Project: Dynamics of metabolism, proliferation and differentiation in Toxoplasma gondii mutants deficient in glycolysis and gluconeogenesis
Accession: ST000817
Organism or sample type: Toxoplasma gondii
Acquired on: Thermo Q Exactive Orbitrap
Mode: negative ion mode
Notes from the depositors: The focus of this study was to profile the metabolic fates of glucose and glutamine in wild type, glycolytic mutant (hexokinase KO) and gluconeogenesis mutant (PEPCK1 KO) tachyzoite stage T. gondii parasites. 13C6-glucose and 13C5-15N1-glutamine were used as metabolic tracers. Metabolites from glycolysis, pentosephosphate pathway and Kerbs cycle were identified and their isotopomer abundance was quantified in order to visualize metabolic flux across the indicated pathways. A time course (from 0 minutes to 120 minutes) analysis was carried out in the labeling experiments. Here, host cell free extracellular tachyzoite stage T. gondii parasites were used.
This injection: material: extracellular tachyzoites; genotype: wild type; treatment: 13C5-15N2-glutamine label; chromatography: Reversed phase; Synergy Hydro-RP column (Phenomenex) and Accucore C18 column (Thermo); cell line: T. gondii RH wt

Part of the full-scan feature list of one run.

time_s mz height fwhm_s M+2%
90 396.745 4.2e5 3 -
90 337.975 4.0e5 10 -
90 406.773 3.9e5 6 -
90 237.091 1.8e8 11 5
90 513.147 4.9e6 3 14
90 565.160 3.3e6 3 -
90 633.148 1.1e6 5 -
90 757.254 8.6e5 4 -
90 145.097 6.6e5 3 -
90 302.836 6.4e5 5 -
90 292.807 6.3e5 6 -
90 480.142 5.8e5 3 -
90 352.763 4.9e5 5 -
90 773.228 4.9e5 3 -
90 412.808 4.5e5 5 -
90 372.820 4.2e5 4 -
90 649.122 4.1e5 3 -
91 305.079 5.7e7 6 5
91 497.173 2.8e7 7 7
91 321.053 4.3e6 3 8
91 218.874 1.9e6 6 -
91 213.085 1.1e6 3 -
91 581.134 1.1e6 3 -
91 538.911 1.0e6 8 -
91 154.880 6.7e5 16 -
91 825.241 6.2e5 3 -
91 405.179 6.1e5 4 -
91 389.041 5.4e5 6 -
91 606.899 4.1e5 5 -
91 220.060 4.9e6 5 -
91 186.038 3.5e6 4 -
91 208.845 1.2e6 11 -
91 346.817 1.0e6 5 -
91 288.048 5.0e5 6 -
91 424.990 3.9e5 12 -
91 453.892 3.8e5 7 -
91 428.939 1.3e6 12 -
91 108.901 6.2e5 11 -
91 172.022 5.2e5 3 -
91 482.950 5.0e5 6 -
